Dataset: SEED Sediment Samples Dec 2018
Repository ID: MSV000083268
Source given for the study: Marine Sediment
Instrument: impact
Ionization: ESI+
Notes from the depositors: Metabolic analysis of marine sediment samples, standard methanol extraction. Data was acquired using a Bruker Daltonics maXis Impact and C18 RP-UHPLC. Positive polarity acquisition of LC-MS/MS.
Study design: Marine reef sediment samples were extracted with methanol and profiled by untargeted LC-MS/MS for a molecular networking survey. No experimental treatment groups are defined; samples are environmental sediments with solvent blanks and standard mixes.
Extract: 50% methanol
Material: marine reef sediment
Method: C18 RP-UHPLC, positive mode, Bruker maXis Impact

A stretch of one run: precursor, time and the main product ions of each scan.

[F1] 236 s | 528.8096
133.0881;100
437.2415;89
481.2582;87
89.0606;76
469.2442;66
525.2803;64

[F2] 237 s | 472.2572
472.2570;100
133.0876;7
469.7510;5
89.0613;5
469.2473;5
177.1124;3
144.0758;2
196.0865;1
470.2431;1
166.0883;1
233.0722;1
199.0945;1
277.0940;1
393.2048;1

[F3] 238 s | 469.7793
89.0604;100
133.0845;65

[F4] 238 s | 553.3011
553.3008;100
550.2922;7
550.7936;5
89.0613;4
437.2351;2
525.2863;2
551.2920;2
481.2569;2
133.0853;2
493.2624;1
349.1825;1
305.1599;1
537.2859;1
361.1786;1
306.1581;1
494.2669;1
449.2231;1
80.9491;1

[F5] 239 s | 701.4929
701.4938;100
644.0089;1

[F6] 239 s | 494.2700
494.2691;100
133.0864;4
491.2644;4
491.7611;3
89.0603;3
177.1099;2
144.0763;1
166.0889;1
492.2603;1
221.1386;1
251.0779;1
233.0717;1
87.0485;1
469.7502;1
199.0935;1

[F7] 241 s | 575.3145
575.3141;100
572.3087;8
572.8043;4
89.0602;3
573.3081;3
133.0866;2
437.2361;2
481.2592;2
493.2643;2
393.2101;1
525.2846;1
349.1869;1
537.2858;1
573.8137;1
569.3151;1
550.3011;1
144.0768;1
177.1105;1

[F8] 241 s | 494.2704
494.2691;100
491.7619;8
133.0858;6
492.2664;4
144.0784;3
178.1214;2

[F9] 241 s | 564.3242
133.0865;100
481.2637;49
525.2885;45
89.0613;43
437.2356;34
177.1108;34
537.2869;32
449.2407;32
87.0436;24
393.2039;21
493.2667;21
144.0781;20
349.1848;19
405.2080;17
305.1551;17
145.0881;14

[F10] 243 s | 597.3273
597.3275;100
594.3196;7
594.8224;4
595.3199;2
525.2911;2
437.2345;2
569.3151;1
89.0599;1
133.0865;1
481.2632;1
393.2102;1
581.3164;1
349.1873;1
493.2635;1
595.8222;1
177.1141;1
572.3107;1
449.2330;1

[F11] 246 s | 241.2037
123.1171;100
81.0709;74
140.1438;29
95.0862;23
84.0816;23
79.0552;15
121.1016;12
139.1123;9
82.0740;8
124.1205;7
93.0708;7
185.1171;7
58.0693;5
203.1274;4
97.1013;3
158.1532;3
69.0709;3

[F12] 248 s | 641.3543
641.3538;100
638.3462;6
133.0867;3
638.8454;3
89.0604;3
639.3497;2
569.3102;2
602.0214;2
393.2092;2
613.3381;2
525.2812;1
144.0758;1
437.2347;1
481.2607;1
625.3427;1
349.1841;1
581.3164;1
537.2790;1

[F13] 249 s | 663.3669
663.3667;100
660.3553;5
660.8583;4
133.0867;2
525.2891;2
89.0607;2
569.3123;2
481.2621;2
177.1103;1
393.2095;1
437.2387;1
613.3387;1
661.3610;1
537.2888;1
581.3142;1
449.2355;1
349.1839;1
144.0773;1

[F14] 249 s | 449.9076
449.9075;100
447.9043;53
448.2368;35
210.1499;30
133.0835;25
89.0588;23
233.0705;23
437.2364;22
251.0811;21
189.0416;21
405.2114;18
177.1100;17
305.1593;17
277.0969;13
331.1753;12
361.1816;11
182.1551;11
228.1604;10

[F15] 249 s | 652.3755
133.0872;100
89.0605;94
569.3121;53
525.2902;48
481.2655;42
177.1105;37
393.2130;36
437.2352;26
581.3174;24
613.3401;23
305.1555;22
145.0876;20
570.3198;17
349.1817;17
625.3447;17
537.2839;15
449.2372;15
526.2936;14

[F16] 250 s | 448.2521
133.0859;100
233.0717;56
361.1852;55
321.1207;53
405.2083;35

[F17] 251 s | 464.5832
462.9111;100
89.0604;44
437.2359;42
277.0977;42
233.0718;31
405.2132;28
361.1814;26
133.0879;24
189.0421;24
177.1123;22
438.2391;21
453.2062;21
262.1261;21
251.0839;21
321.1182;21
234.0738;20
349.1848;20
207.0545;18

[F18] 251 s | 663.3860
133.0867;100
89.0603;98
177.1122;52
145.0873;23
134.0890;15
622.0275;14
221.1376;10
239.1488;9
101.0602;8
87.0446;7
124.0814;7
175.0979;6
178.1144;6
139.0859;5
569.3189;5
660.3478;5
283.1743;5
90.0657;5

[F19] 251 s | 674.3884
133.0859;100
89.0614;52
177.1104;47
613.3412;34
525.2838;34
569.3102;26
349.1849;22
437.2402;22
581.3184;20
657.3690;19
481.2603;18
393.2095;17
134.0887;14
166.0889;13
87.0456;13
449.2291;13
614.3396;13
604.3385;13

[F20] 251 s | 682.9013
133.0859;100
89.0607;48
525.2880;39
177.1113;31
657.3725;28
613.3344;24
569.3192;24
437.2288;22
581.3159;20
537.2964;18
481.2602;18
393.2067;16
144.0750;14
305.1533;14
570.3162;13
482.2578;12
350.1848;12
669.3658;12

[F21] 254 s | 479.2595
479.2582;100
133.0867;51
89.0605;39
476.3093;28
393.2090;26
437.2377;21
177.1116;14
221.1382;11
477.2614;11
102.0699;10
144.0779;9
233.0683;9
349.1826;8
189.0424;8
449.2344;8
134.0894;8
477.3203;8
251.0762;7

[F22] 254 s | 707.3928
707.3935;100
133.0860;50
89.0605;25
177.1118;23
644.0094;7
704.3861;5
87.0451;5
101.0587;5
704.8813;5
134.0884;4
178.1135;3
602.0212;3
189.1151;3
175.0988;3
117.0914;2
393.2100;2
221.1376;2
645.0056;2

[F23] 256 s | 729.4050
729.4073;100
133.0869;11
177.1114;4
726.3907;3
613.3382;3
726.9020;2
727.3983;2
145.0884;2
89.0629;2
221.1383;2
102.0656;1

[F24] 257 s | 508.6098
508.6100;100
506.9400;30
506.6067;26
89.0599;12
437.2351;10
177.1113;10
493.2628;9
449.2297;8
287.0627;7
80.0552;7
405.2083;7
277.0982;7
278.1083;5
144.0776;5
481.2709;5
133.0885;5
90.0644;5
303.1513;5

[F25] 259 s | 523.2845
523.2831;100
521.2764;26
521.6168;12
177.1136;10
89.0609;9
305.1560;7
437.2331;6
481.2637;5
134.0901;5
144.0796;5
387.1538;5
493.2655;5
405.2172;4
133.0855;4
102.0649;4
361.1840;4
449.2227;4
233.0761;4

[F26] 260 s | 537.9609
537.9589;100
535.3085;26
535.9501;18
133.0870;17
536.2939;15
89.0618;11
177.1117;8
144.0756;6
493.2678;5
525.3002;5
535.6100;5
277.0956;5
481.2628;4
437.2360;4
166.0917;4

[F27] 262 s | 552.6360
552.6339;100
133.0863;29
89.0604;16
550.6335;13
144.0771;11
550.9601;11
525.2838;11
481.2633;10
177.1152;9
349.1823;6
393.2027;6
535.9551;5
124.0789;5
363.0382;4

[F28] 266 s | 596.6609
425.1611;100
426.1653;18
596.6622;13
431.1783;9
145.1207;9
387.2134;5
89.0606;5
133.0853;5
243.0988;4
102.0660;3

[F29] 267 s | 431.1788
431.1783;100
124.9376;14
287.0633;12
185.1152;4
288.0670;1
425.1625;1

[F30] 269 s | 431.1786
431.1780;100
124.9378;16
287.0629;14
185.1152;4
288.0656;1
142.9476;1

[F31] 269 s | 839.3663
431.1777;100
839.3700;15
432.1767;12
433.1868;8
425.1523;5
483.1150;5

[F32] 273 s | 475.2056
475.2057;100
287.0644;10
331.0893;8
124.9370;6
229.1397;5

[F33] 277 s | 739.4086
739.4104;100
132.9867;4

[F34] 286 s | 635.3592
635.3611;100
633.3995;12
632.3591;9
448.8911;5

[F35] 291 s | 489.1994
489.2003;100
265.0817;10

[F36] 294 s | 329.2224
105.0346;100
137.1330;19
258.1839;18
122.0620;15
329.2220;13
154.1587;13
95.0879;10
134.0597;7
106.0371;7
259.1855;4
81.0730;4

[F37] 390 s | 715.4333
715.4321;100
307.2657;11
177.1115;4
712.9146;3
690.3993;3
690.0729;3
308.2661;3
133.0876;3
304.9053;2
309.2768;2
649.3943;2

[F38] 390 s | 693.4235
693.4237;100
690.4109;17
690.7399;12
307.2626;11
690.0779;7
308.2660;5
691.0822;4
133.0847;4
646.3810;4
675.7411;3
646.0513;3
646.7168;3
177.1124;2
675.4022;2
226.9540;2
294.9366;2

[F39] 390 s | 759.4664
759.4608;100
307.2655;12
133.0854;5
756.4600;2
693.9202;2
89.0613;2
308.2673;2
693.4219;2
226.9498;1
719.4353;1
245.2258;1

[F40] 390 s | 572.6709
572.6733;100
307.2622;14
570.6636;6
528.6490;5
177.1115;4

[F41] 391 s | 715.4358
715.4346;100
307.2621;11
133.0840;3
308.2660;3
89.0618;2
649.3967;2
690.0728;2
712.4269;1
713.9291;1
587.6761;1
659.3900;1
690.4067;1
481.2568;1
109.1013;1
131.0689;1

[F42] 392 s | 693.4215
693.4214;100
690.4099;13
307.2638;12
690.7422;8
690.0786;7
691.0787;3
675.7248;3
646.0452;3
133.0850;3
177.1127;3
89.0583;2
602.3546;2
646.7181;2
675.3942;2
691.4074;2
308.2657;2
95.0851;2
646.3892;1

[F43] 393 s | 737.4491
737.4455;100
734.4350;8
307.2639;8
734.7653;5
89.0614;4
734.0982;4
133.0852;3
671.9162;2
735.4400;2
735.1035;2
177.1120;2
145.0877;2
690.4046;1
719.7610;1
690.0765;1
308.2606;1
672.4222;1

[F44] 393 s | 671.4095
671.4100;100
646.3821;28
307.2623;26
646.7208;19
133.0858;13
646.0529;12
571.9810;8
89.0627;7
308.2692;7
134.0902;7
262.9229;6
177.1091;5
631.3975;5
349.1826;4

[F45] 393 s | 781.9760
781.9775;100
307.2629;13
89.0589;5
133.0844;4
177.1129;3
734.0959;2
780.4716;2
308.2673;2
140.0679;2
778.4610;2
715.4264;2
716.4554;2
376.9157;2
644.0084;2
715.9369;2
778.9675;2

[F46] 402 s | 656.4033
656.4032;100
307.2641;7
653.3892;2
133.0858;1
124.0815;1
308.2681;1
123.1184;1
128.9551;1
343.2155;1
653.8942;1

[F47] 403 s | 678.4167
678.4172;100
612.3809;5
612.8831;5
307.2641;5
200.9526;3
621.3613;2
133.0845;1
188.1034;1
308.2621;1
613.3779;1
226.9554;1

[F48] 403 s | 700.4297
700.4290;100
634.3924;10
644.0096;9
634.8976;8
158.9637;6
307.2594;6
635.3944;6
226.9507;5
371.1570;4

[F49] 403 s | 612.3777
612.3762;100
307.2635;5
546.3388;2
546.8416;1
555.3297;1
133.0876;1
308.2721;1
144.0781;1
200.9514;1
89.0598;1
109.1033;1
609.8979;1

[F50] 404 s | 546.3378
546.3370;100
307.2623;7
308.2668;1
89.0620;1
133.0859;1
95.0866;1
544.3313;1
489.2803;1
309.2722;1
371.1629;1
263.2379;1
137.1339;1
177.1118;1
81.0720;1
397.2140;1
245.2263;1
144.0822;1
437.2313;1

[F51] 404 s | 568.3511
568.3503;100
307.2650;5
133.0866;1
502.3086;1
89.0608;1
371.1636;1
565.3437;1
308.2684;1
158.9646;1
144.0753;1
511.7964;1
105.0712;1
79.0552;1
565.8464;1
177.1110;1
502.8166;1
107.0862;1
218.1053;1

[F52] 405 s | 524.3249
524.3238;100
307.2635;7
81.0715;2
133.0877;2
503.9671;1
89.0603;1
144.0781;1
308.2690;1
521.8112;1
97.1026;1
123.1178;1
504.2963;1
271.2414;1
521.3130;1
99.0787;1
105.0662;1
82.0740;1

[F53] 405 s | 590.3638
590.3618;100
307.2621;5
524.3238;3
524.8261;2
89.0602;2
309.2751;1

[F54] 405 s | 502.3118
502.3102;100
307.2621;6
109.1012;4
133.0848;3
500.2993;2
95.0865;2
89.0603;2
158.9646;2
371.1545;1

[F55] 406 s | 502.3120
502.3112;100
307.2698;11
485.3210;4
128.9563;4
89.0626;3

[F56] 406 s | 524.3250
524.3246;100
262.9234;9
307.2629;8
194.9348;6
308.2694;5

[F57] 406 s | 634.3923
634.3898;100
631.4326;19
307.2638;4
632.4283;4
568.3494;4
630.4263;3
89.0602;2
226.9508;2
133.0859;2
632.3752;1
568.8518;1
90.9779;1
128.9527;1
312.8477;1
314.8643;1

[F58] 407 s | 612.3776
612.3777;100
307.2667;8
308.2704;1
609.3703;1
200.9503;1
89.0625;1
609.8666;1
195.1206;1
216.9195;1
226.9501;1
133.0879;1
309.2737;1

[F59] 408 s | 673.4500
673.4510;100
200.9528;4
128.9548;3
466.8306;1
559.3475;1

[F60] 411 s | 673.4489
673.4500;100
607.3693;4
227.2029;2
671.4081;2

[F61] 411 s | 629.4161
629.4214;100
227.1998;12
563.8408;3
563.3366;3
228.2022;2

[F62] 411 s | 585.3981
227.2024;100
228.2064;31
519.3127;27
128.9535;16
485.7767;15
558.0201;15
120.9905;13
262.9205;13

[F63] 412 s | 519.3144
519.3143;100
227.2009;12
228.2053;2
133.0870;1
89.0614;1
177.1147;1

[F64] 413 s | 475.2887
475.2874;100
227.2007;20
228.2037;4
472.2778;1
133.0854;1

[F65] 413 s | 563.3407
563.3397;100
497.3022;19
497.8005;14
227.2026;8
561.3931;6
453.2736;6
498.3018;5
453.7755;5
226.9508;3
475.2887;3
228.2047;3
288.9192;2

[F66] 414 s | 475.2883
475.2876;100
227.2004;21
228.2045;4
89.0593;2
473.3468;1
472.2807;1

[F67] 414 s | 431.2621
431.2617;100
227.2008;73
228.2030;12
174.0725;4
428.2531;4
233.0698;4
133.0856;4
277.0966;4
428.7537;3
218.0999;3
429.2579;3
429.3206;3
196.0849;3

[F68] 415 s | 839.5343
839.5344;100
227.2000;1
707.4562;1

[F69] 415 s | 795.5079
795.5085;100

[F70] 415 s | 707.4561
707.4561;100
707.8112;1

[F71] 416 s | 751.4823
751.4819;100

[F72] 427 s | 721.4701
721.4720;100
310.9283;3
200.9514;2
719.4890;2
226.9537;2

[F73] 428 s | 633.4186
633.4183;100
226.9519;2
128.9556;1

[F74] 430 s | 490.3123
490.3121;100
487.3247;16
265.0844;15
90.9769;9
80.9475;8
128.9550;7
132.9864;5
